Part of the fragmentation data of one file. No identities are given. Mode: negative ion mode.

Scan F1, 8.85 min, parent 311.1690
ions = {
    183.0124: 161,
    188.0595: 97,
    260.8685: 102,
    311.1693: 10000
}

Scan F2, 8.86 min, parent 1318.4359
ions = {
    100.0691: 1169,
    106.0705: 1162,
    177.8674: 1201,
    198.9176: 1732,
    209.7873: 1159,
    216.9289: 1560,
    300.8662: 6538,
    318.8781: 10000,
    318.9088: 1508,
    336.8891: 6904
}

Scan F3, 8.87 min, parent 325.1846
ions = {
    119.9536: 87,
    120.9491: 101,
    141.1838: 88,
    183.0127: 417,
    301.3426: 91,
    325.1847: 10000
}

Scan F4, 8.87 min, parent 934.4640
ions = {
    78.9587: 1121,
    96.9697: 2456,
    152.9961: 942,
    198.9186: 894,
    216.9288: 1293,
    255.2335: 3975,
    281.2490: 10000,
    283.2659: 597,
    716.5258: 4531,
    836.4952: 1597
}

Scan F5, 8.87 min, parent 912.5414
ions = {
    78.9588: 3362,
    152.9965: 8745,
    281.2497: 5596,
    283.2644: 10000,
    307.2660: 4402,
    419.2579: 4019,
    437.2698: 2629,
    716.5238: 2942,
    727.5331: 7251,
    814.5670: 4744
}

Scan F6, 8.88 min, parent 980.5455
ions = {
    78.9588: 3062,
    96.9697: 10000,
    176.9362: 1444,
    194.9467: 1287
}

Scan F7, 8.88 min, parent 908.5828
ions = {
    78.9588: 3440,
    96.9697: 10000
}

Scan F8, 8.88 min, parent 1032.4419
ions = {
    78.9588: 3145,
    96.9695: 4089,
    152.9962: 1268,
    198.9184: 4744,
    216.9288: 7280,
    255.2335: 4702,
    281.2488: 10000,
    283.2659: 1643,
    716.5243: 6245,
    836.4808: 5283
}

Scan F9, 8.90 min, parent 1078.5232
ions = {
    78.9589: 3835,
    96.9697: 10000,
    176.9362: 2542,
    194.9467: 2324,
    882.5719: 1802
}

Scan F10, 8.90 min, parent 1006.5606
ions = {
    78.9587: 2537,
    96.9696: 10000,
    176.9366: 1015,
    215.8246: 517,
    384.1461: 510,
    470.7246: 524,
    641.8268: 601,
    641.9340: 554,
    729.6669: 553,
    878.2775: 558
}

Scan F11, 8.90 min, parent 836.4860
ions = {
    96.9694: 886,
    255.2335: 3611,
    281.2491: 10000,
    716.5292: 2134
}

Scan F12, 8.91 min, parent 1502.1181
ions = {
    255.2330: 3032,
    281.2490: 10000,
    716.5248: 4492,
    1499.9741: 473
}

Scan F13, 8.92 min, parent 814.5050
ions = {
    78.9588: 1010,
    152.9959: 1948,
    253.2175: 554,
    255.2333: 3486,
    281.2489: 10000,
    283.2646: 3867,
    307.2648: 1236,
    419.2574: 1244,
    716.5261: 2371,
    727.5313: 1153
}

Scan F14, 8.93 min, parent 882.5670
ions = {
    78.9588: 3049,
    96.9697: 10000
}

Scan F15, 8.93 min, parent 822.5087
ions = {
    279.2330: 3196,
    305.2493: 10000,
    336.4045: 529,
    373.0916: 527,
    453.8336: 567,
    485.5037: 558,
    502.4583: 617,
    724.5319: 4006
}

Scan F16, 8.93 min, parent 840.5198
ions = {
    152.9962: 547,
    281.2490: 10000,
    742.5423: 1582
}

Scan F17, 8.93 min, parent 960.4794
ions = {
    96.9698: 1294,
    281.2491: 10000,
    742.5415: 2374,
    862.5075: 889
}

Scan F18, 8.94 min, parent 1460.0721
ions = {
    255.2330: 1578,
    281.2493: 10000,
    282.2529: 2905,
    413.9469: 573,
    543.2697: 471,
    716.5382: 506,
    717.5279: 637,
    734.0881: 531,
    742.5404: 1552,
    743.5427: 707
}

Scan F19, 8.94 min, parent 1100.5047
ions = {
    76.0553: 984,
    78.9588: 2030,
    96.9696: 4387,
    198.9182: 6299,
    216.9290: 10000,
    227.2021: 1112,
    543.9621: 1438,
    814.4074: 1190
}

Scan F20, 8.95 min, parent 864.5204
ions = {
    96.9697: 420,
    140.0119: 542,
    259.2437: 770,
    283.2646: 5586,
    303.2334: 10000,
    305.2494: 523,
    480.3101: 775,
    766.5424: 2910
}

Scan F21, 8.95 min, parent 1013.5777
ions = {
    96.9599: 1473,
    241.0126: 2825,
    283.2646: 2998,
    333.2814: 2805,
    729.2742: 1676,
    915.6094: 10000
}

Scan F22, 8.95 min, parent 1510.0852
ions = {
    140.0116: 428,
    144.4845: 410,
    277.3948: 474,
    281.2487: 10000,
    282.2508: 424,
    283.2645: 3369,
    303.2337: 5820,
    735.2343: 491,
    742.5369: 2412,
    766.5430: 3064
}

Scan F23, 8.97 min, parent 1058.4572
ions = {
    78.9589: 774,
    96.9694: 3267,
    115.1045: 604,
    198.9185: 1372,
    216.9288: 5928,
    258.1618: 667,
    278.9908: 572,
    281.2495: 10000,
    742.5417: 4490,
    862.5003: 6167
}

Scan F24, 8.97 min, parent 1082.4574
ions = {
    96.9695: 2264,
    152.9963: 2230,
    198.9191: 5488,
    216.9289: 5449,
    283.2630: 2321,
    303.2330: 10000,
    327.2726: 1669,
    766.5457: 5713,
    817.0698: 1649,
    886.5021: 8330
}

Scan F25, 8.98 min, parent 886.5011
ions = {
    96.9697: 1671,
    97.0324: 838,
    283.2649: 7407,
    303.2334: 10000,
    306.3732: 820,
    329.7062: 776,
    579.5751: 998,
    634.2095: 859,
    766.5465: 3447
}

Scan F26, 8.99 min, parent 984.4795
ions = {
    78.9587: 1415,
    96.9696: 3296,
    198.9187: 1248,
    283.2649: 5054,
    303.2338: 10000,
    317.8110: 745,
    447.3738: 798,
    541.7001: 951,
    766.5408: 8740,
    886.4974: 3926
}

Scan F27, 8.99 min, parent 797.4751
ions = {
    78.9587: 2330,
    152.9959: 3103,
    175.0367: 448,
    254.0350: 421,
    281.2488: 10000,
    307.2648: 575,
    417.2416: 2898,
    435.2560: 620,
    611.5718: 592,
    699.5024: 2449
}

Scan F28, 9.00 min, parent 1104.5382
ions = {
    78.9588: 3516,
    96.9697: 10000,
    176.9363: 881,
    194.9466: 1456,
    199.9010: 830,
    216.9685: 724,
    347.7633: 746,
    581.3215: 884,
    766.5410: 1020
}

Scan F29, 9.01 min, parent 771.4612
ions = {
    78.9588: 2446,
    96.9697: 680,
    152.9960: 4863,
    255.2332: 10000,
    281.2490: 7095,
    391.2255: 3113,
    409.2379: 1687,
    417.2422: 1963,
    526.3024: 484,
    673.4842: 4546
}

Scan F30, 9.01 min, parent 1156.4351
ions = {
    181.8198: 1098,
    198.9189: 1807,
    216.9292: 10000,
    281.2504: 9790,
    314.9058: 1328,
    364.1889: 1151,
    439.6521: 1222,
    742.5424: 1895,
    862.4940: 8540,
    1025.9524: 1187
}

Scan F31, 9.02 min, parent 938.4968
ions = {
    96.9698: 1754,
    144.9282: 472,
    170.0375: 442,
    176.9376: 489,
    281.2488: 10000,
    396.3582: 463,
    742.5425: 4136
}

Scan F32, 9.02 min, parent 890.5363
ions = {
    78.9586: 1135,
    96.9695: 1298,
    283.2648: 6216,
    303.2335: 8613,
    305.2498: 6992,
    307.2652: 5405,
    308.2694: 1218,
    309.2812: 4138,
    329.2490: 10000,
    792.5585: 7681
}

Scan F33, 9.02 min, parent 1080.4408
ions = {
    78.9589: 1103,
    96.9696: 3518,
    198.9181: 1597,
    216.9285: 1716,
    281.2497: 10000,
    300.8661: 1571,
    318.8775: 1365,
    742.5405: 4448,
    862.5034: 2632,
    964.4556: 3320
}

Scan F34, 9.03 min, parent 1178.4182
ions = {
    87.9039: 1210,
    216.9293: 2734,
    217.1805: 1201,
    281.2481: 10000,
    300.8658: 2681,
    318.8773: 6562,
    336.8891: 1758,
    387.8882: 1506,
    416.8591: 1342,
    742.5416: 5425
}

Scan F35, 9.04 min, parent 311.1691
ions = {
    100.9975: 52,
    145.0340: 52,
    183.0123: 264,
    311.1692: 10000
}

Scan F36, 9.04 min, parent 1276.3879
ions = {
    96.9694: 1775,
    260.8242: 1244,
    281.2492: 3254,
    300.8668: 5923,
    318.8774: 10000,
    336.8874: 7832,
    742.5396: 2656,
    820.9849: 2145,
    964.4550: 3201
}

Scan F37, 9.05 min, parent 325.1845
ions = {
    120.9984: 65,
    127.8410: 63,
    183.0124: 307,
    325.1848: 10000
}

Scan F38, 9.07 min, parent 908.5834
ions = {
    78.9588: 3750,
    96.9697: 10000,
    542.5823: 435,
    582.0975: 412
}

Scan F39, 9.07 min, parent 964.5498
ions = {
    76.0975: 415,
    78.9588: 3228,
    96.9697: 10000,
    176.9362: 1833,
    194.9465: 917,
    242.1362: 408,
    449.9365: 417,
    478.2703: 418,
    875.4440: 451
}

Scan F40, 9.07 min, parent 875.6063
ions = {
    78.9587: 625,
    223.0012: 917,
    241.0108: 4065,
    307.2641: 7783,
    335.2952: 3130,
    403.2666: 663,
    405.2780: 7080,
    567.3292: 1008,
    652.6653: 681,
    875.6086: 10000
}

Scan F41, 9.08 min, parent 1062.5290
ions = {
    78.9588: 3669,
    96.9697: 10000,
    101.0698: 596,
    176.9358: 3584,
    194.9464: 2844,
    316.7738: 634,
    384.7822: 784,
    483.5594: 782,
    816.2429: 749,
    866.5714: 2859
}

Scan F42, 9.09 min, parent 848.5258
ions = {
    305.2489: 1660,
    331.2649: 10000,
    436.2853: 1276,
    750.5454: 3389
}

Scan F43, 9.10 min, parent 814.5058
ions = {
    78.9589: 1101,
    152.9960: 1710,
    253.2178: 10000,
    255.2330: 1022,
    281.2492: 3596,
    283.2646: 5493,
    305.2493: 5576,
    311.2956: 1335,
    716.5273: 3281,
    754.5801: 1637
}

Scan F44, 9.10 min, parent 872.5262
ions = {
    96.9699: 1884,
    229.1991: 599,
    283.2445: 3521,
    327.2339: 10000,
    446.3013: 1588,
    464.3149: 3728,
    506.2889: 571,
    535.0778: 623,
    774.5436: 4949,
    775.5543: 594
}

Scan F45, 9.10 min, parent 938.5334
ions = {
    78.9589: 2365,
    96.9698: 10000,
    176.9360: 1687,
    194.9471: 1003,
    281.2491: 1223,
    283.2645: 1119,
    753.5477: 786,
    840.5583: 443
}

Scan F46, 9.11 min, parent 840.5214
ions = {
    78.9588: 2585,
    96.9697: 2949,
    152.9960: 3137,
    279.2332: 3975,
    281.2489: 10000,
    283.2646: 7480,
    305.2491: 2739,
    307.2649: 3716,
    742.5419: 3240,
    753.5474: 2386
}

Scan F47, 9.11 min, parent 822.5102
ions = {
    305.2492: 10000,
    306.2529: 427,
    418.2742: 428,
    436.2837: 1232,
    724.5317: 2181
}

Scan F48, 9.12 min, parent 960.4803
ions = {
    78.9587: 1764,
    96.9698: 5342,
    198.9183: 2107,
    216.9287: 2108,
    279.2336: 4329,
    281.2491: 10000,
    283.2643: 1779,
    307.2656: 3237,
    742.5408: 6284,
    862.5024: 2512
}

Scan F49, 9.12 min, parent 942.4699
ions = {
    96.9696: 1882,
    198.9182: 1075,
    305.2491: 10000,
    436.2839: 1031,
    724.5319: 4097,
    844.4952: 1487
}

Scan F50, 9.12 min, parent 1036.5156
ions = {
    78.9588: 3157,
    79.1113: 565,
    85.9665: 558,
    96.9697: 10000,
    176.9361: 2321,
    194.9467: 3975,
    496.7836: 728,
    720.5165: 641,
    789.3765: 592,
    840.5504: 623
}

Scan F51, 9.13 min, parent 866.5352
ions = {
    78.9588: 2260,
    96.9697: 3652,
    152.9960: 2095,
    281.2490: 7749,
    305.2489: 1028,
    307.2649: 10000,
    337.3120: 1611,
    361.3128: 1267,
    768.5565: 3848,
    779.5641: 1742
}

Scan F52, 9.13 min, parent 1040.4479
ions = {
    78.9588: 798,
    96.9697: 1263,
    184.0326: 778,
    198.9186: 4172,
    216.9285: 5068,
    305.2490: 10000,
    345.7247: 709,
    436.2836: 894,
    724.5359: 5146,
    844.4889: 5317
}

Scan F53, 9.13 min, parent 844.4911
ions = {
    96.9698: 459,
    281.2495: 5625,
    295.2657: 2345,
    305.2493: 10000,
    436.2836: 1015,
    724.5320: 2559,
    784.5941: 1339
}

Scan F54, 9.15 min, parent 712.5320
ions = {
    185.0420: 1038,
    220.1992: 1093,
    267.2341: 4216,
    279.2328: 5293,
    281.2471: 1782,
    293.2504: 10000,
    298.1854: 1093,
    327.0625: 1342,
    383.8656: 1636,
    712.5281: 1798
}

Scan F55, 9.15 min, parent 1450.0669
ions = {
    305.2492: 10000,
    436.2834: 1279,
    724.5264: 3306,
    1139.6268: 402,
    1182.5895: 419,
    1312.8608: 410
}

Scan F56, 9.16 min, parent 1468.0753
ions = {
    279.2321: 5708,
    281.2487: 3606,
    305.2491: 10000,
    436.2877: 979,
    724.5374: 4985,
    742.5381: 1667,
    807.8521: 850,
    1028.7522: 1110,
    1053.1426: 916,
    1117.0916: 950
}

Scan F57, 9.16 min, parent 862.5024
ions = {
    72.9004: 1562,
    96.9688: 1533,
    196.0398: 1525,
    222.8790: 1318,
    279.2344: 10000,
    281.2495: 7251,
    283.2648: 5098,
    307.2646: 2482,
    618.1793: 1650,
    742.5400: 2922
}

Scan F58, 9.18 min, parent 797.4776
ions = {
    78.9588: 3103,
    152.9959: 4285,
    250.2848: 857,
    281.2491: 10000,
    307.2637: 933,
    358.9267: 839,
    417.2422: 3149,
    489.0103: 871,
    616.2236: 816,
    699.5008: 3564
}

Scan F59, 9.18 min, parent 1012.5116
ions = {
    71.9834: 555,
    78.9588: 2922,
    96.9697: 10000,
    176.9362: 3110,
    194.9468: 2869,
    197.8032: 628,
    637.6169: 619
}

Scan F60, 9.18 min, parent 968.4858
ions = {
    78.9588: 2446,
    96.9696: 5400,
    198.9184: 821,
    305.2492: 10000,
    408.2277: 458,
    444.2902: 516,
    462.2972: 809,
    750.5470: 4319,
    870.5082: 1979,
    903.8435: 549
}

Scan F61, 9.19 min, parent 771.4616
ions = {
    78.9589: 2925,
    152.9958: 7686,
    255.2331: 9106,
    281.2487: 10000,
    282.2519: 4763,
    307.2646: 3425,
    308.2690: 7251,
    309.2727: 3875,
    391.2250: 3850,
    673.4853: 6396
}

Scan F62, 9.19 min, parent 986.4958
ions = {
    78.9588: 900,
    96.9696: 2296,
    198.9173: 842,
    281.2492: 5088,
    307.2650: 10000,
    360.1219: 524,
    451.0693: 649,
    471.0513: 511,
    768.5557: 4939,
    888.5202: 2546
}

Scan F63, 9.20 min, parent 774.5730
ions = {
    78.9590: 2289,
    281.2479: 777,
    283.2444: 401,
    327.2335: 836,
    405.2785: 10000,
    423.2898: 1420,
    687.5375: 2876
}

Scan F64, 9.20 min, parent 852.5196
ions = {
    72.8861: 621,
    92.9582: 682,
    166.9507: 670,
    212.7801: 692,
    283.2641: 3018,
    291.2332: 10000,
    305.2481: 3650,
    611.0350: 733,
    754.5437: 2629
}

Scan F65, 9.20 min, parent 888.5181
ions = {
    78.9590: 875,
    96.9696: 1285,
    115.1282: 757,
    166.1402: 779,
    235.9047: 722,
    281.2490: 7437,
    307.2644: 10000,
    346.1400: 719,
    433.0561: 769,
    768.5538: 3159
}

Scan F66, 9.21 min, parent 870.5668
ions = {
    78.9589: 1230,
    96.9699: 4646,
    143.0062: 478,
    305.2488: 10000,
    462.3014: 677,
    750.5474: 1202
}

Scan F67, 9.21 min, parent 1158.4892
ions = {
    96.9697: 2712,
    189.1426: 517,
    194.9453: 502,
    198.9189: 5571,
    216.9290: 10000,
    218.2047: 508,
    289.2298: 493,
    311.8287: 500,
    314.9043: 774,
    387.4572: 550
}

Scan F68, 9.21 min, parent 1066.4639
ions = {
    78.9587: 1401,
    96.9697: 4958,
    198.9182: 1514,
    200.2467: 1154,
    216.9291: 5303,
    305.2502: 10000,
    415.9984: 993,
    750.5515: 7007,
    870.5114: 5562,
    1044.1426: 1312
}

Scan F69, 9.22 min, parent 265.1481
ions = {
    96.9603: 3743,
    265.1484: 10000
}

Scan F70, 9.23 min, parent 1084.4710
ions = {
    78.9586: 3015,
    96.9698: 6694,
    198.9188: 7534,
    216.9289: 10000,
    281.2490: 6807,
    307.2653: 9155,
    497.1882: 1925,
    768.5552: 9614,
    888.5204: 9375,
    1066.1217: 1945
}

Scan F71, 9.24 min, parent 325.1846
ions = {
    91.3169: 499,
    183.0123: 258,
    325.1849: 10000
}

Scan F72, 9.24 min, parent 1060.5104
ions = {
    78.9586: 2439,
    96.9696: 5317,
    176.9362: 556,
    198.9180: 6484,
    216.9285: 10000,
    314.9048: 524
}

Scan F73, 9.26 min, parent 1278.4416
ions = {
    101.8884: 929,
    198.9185: 1910,
    216.9292: 1761,
    300.8661: 7261,
    318.8780: 9932,
    336.8884: 10000,
    477.0507: 815,
    699.2221: 847,
    719.1956: 920,
    798.9552: 1031
}

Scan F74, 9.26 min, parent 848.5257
ions = {
    305.2492: 10000,
    444.2880: 454,
    462.2999: 1508,
    750.5480: 2103
}

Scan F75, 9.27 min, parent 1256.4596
ions = {
    96.9698: 2358,
    176.9370: 567,
    194.9465: 702,
    198.9183: 4077,
    216.9290: 10000,
    314.9059: 2629,
    409.7812: 446,
    522.6450: 479,
    618.9628: 454,
    974.1412: 501
}

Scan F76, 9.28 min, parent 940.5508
ions = {
    78.9588: 3015,
    96.9697: 10000,
    176.9363: 2113,
    194.9468: 1134
}

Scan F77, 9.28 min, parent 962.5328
ions = {
    78.9588: 2118,
    96.9698: 10000,
    148.0032: 1317,
    174.8399: 1307,
    198.9181: 7705,
    216.9286: 9399
}

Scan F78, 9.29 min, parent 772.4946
ions = {
    227.2014: 2197,
    255.2336: 10000,
    256.2360: 605,
    674.5176: 2781
}

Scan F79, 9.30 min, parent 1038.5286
ions = {
    78.9588: 3328,
    96.9697: 10000,
    176.9363: 2593,
    194.9468: 2164,
    842.5741: 1235
}

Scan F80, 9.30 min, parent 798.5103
ions = {
    78.9589: 647,
    96.9697: 645,
    255.2334: 6509,
    281.2491: 10000,
    282.2515: 493,
    436.2849: 742,
    462.2981: 428,
    700.5310: 3555
}

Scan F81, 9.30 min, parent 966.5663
ions = {
    78.9589: 2366,
    96.9698: 10000,
    176.9364: 1777,
    194.9474: 1538
}

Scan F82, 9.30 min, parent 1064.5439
ions = {
    78.9589: 2866,
    96.9697: 10000,
    176.9364: 2375,
    194.9466: 2781,
    542.1286: 483,
    618.1671: 497,
    689.6078: 462,
    832.5192: 420,
    868.5852: 1959
}

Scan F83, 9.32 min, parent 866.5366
ions = {
    78.9589: 734,
    96.9697: 1384,
    140.0120: 467,
    279.2334: 1134,
    281.2483: 1348,
    283.2648: 3984,
    305.2492: 10000,
    307.2647: 3040,
    309.2794: 560,
    768.5587: 2866
}

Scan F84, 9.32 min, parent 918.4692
ions = {
    78.9587: 1097,
    96.9697: 2617,
    198.9185: 1361,
    255.2338: 2756,
    281.2489: 10000,
    436.2833: 435,
    700.5319: 3406,
    820.4902: 2103
}

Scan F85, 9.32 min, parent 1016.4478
ions = {
    78.9591: 1511,
    96.9698: 4807,
    198.9183: 4387,
    216.9290: 7041,
    255.2328: 3203,
    281.2490: 10000,
    515.8693: 911,
    700.5320: 6567,
    745.0564: 1005,
    820.4938: 7627
}

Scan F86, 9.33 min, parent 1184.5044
ions = {
    96.9695: 3782,
    198.9182: 6411,
    216.9288: 10000,
    301.7317: 1062,
    532.6766: 1218,
    763.9005: 1194
}

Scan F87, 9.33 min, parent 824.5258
ions = {
    279.2329: 416,
    281.2490: 10000,
    281.2799: 408,
    305.2504: 1483,
    726.5460: 2825
}

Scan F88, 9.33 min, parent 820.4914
ions = {
    255.2325: 1332,
    281.2487: 10000,
    436.2827: 427,
    700.5287: 2220
}

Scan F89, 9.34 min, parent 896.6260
ions = {
    78.9588: 2947,
    96.9605: 1257,
    96.9696: 10000,
    281.2493: 2708,
    700.5281: 1132
}

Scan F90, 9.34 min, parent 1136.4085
ions = {
    96.9699: 2551,
    209.8408: 2111,
    216.9288: 6392,
    281.2494: 9351,
    300.8659: 6387,
    318.8773: 10000,
    336.8896: 2290,
    436.2825: 2401,
    700.5251: 3679,
    922.4467: 2112
}

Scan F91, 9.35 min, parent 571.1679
ions = {
    414.7440: 432,
    473.1903: 10000,
    474.1914: 533
}

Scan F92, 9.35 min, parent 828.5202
ions = {
    78.9588: 510,
    152.9958: 505,
    267.2330: 2073,
    269.2486: 2830,
    281.2490: 10000,
    283.2649: 1238,
    295.2650: 481,
    730.5401: 3396
}

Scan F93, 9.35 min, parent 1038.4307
ions = {
    78.9589: 4978,
    96.9697: 10000,
    176.9362: 3481,
    198.9174: 1426,
    216.9294: 1190,
    281.2489: 7632,
    300.8666: 4707,
    318.8752: 1602,
    700.5306: 5757,
    922.4436: 1254
}

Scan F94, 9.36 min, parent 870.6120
ions = {
    78.9588: 3269,
    96.9697: 10000,
    303.2334: 856
}

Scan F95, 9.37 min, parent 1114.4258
ions = {
    158.8173: 904,
    182.2303: 970,
    198.9193: 900,
    216.9288: 10000,
    251.2433: 878,
    281.2495: 1871,
    296.9469: 876,
    559.6124: 938,
    700.5284: 1819,
    820.4948: 4380
}

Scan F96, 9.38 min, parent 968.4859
ions = {
    78.9587: 919,
    96.9696: 4246,
    133.8889: 508,
    216.9289: 714,
    289.3328: 558,
    303.2330: 10000,
    464.3137: 1713,
    545.3610: 594,
    750.5473: 5762,
    870.5072: 1111
}

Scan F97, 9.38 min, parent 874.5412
ions = {
    285.2596: 580,
    329.2491: 10000,
    464.3151: 737,
    776.5600: 3989
}

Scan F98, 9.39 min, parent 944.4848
ions = {
    78.9589: 567,
    96.9695: 1183,
    198.9189: 685,
    216.9281: 490,
    281.2489: 10000,
    326.9594: 422,
    462.3003: 737,
    726.5453: 3418,
    846.5012: 2355
}

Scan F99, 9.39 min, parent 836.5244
ions = {
    60.9807: 463,
    90.8841: 750,
    164.8302: 654,
    281.2489: 1088,
    305.2490: 2881,
    319.2644: 10000,
    559.0348: 650,
    738.5452: 3005
}

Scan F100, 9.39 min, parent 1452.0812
ions = {
    281.2491: 10000,
    303.2337: 7275,
    309.9730: 1247,
    324.2195: 1097,
    508.3697: 1225,
    571.0428: 1241,
    691.8573: 1665,
    700.5253: 2040,
    750.5480: 5020,
    1261.7805: 1931
}

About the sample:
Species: Homo sapiens
Instrument: Thermo Q Exactive Orbitrap
This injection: extract: butanol-methanol (1:1); material: LNCaP AI cells; strain: LNCaP AI; method: negative polarity, reversed-phase C18; chromatography: Reversed phase; Acquity CSH C18 (100 x 2.1mm, 1.7um)
Dataset: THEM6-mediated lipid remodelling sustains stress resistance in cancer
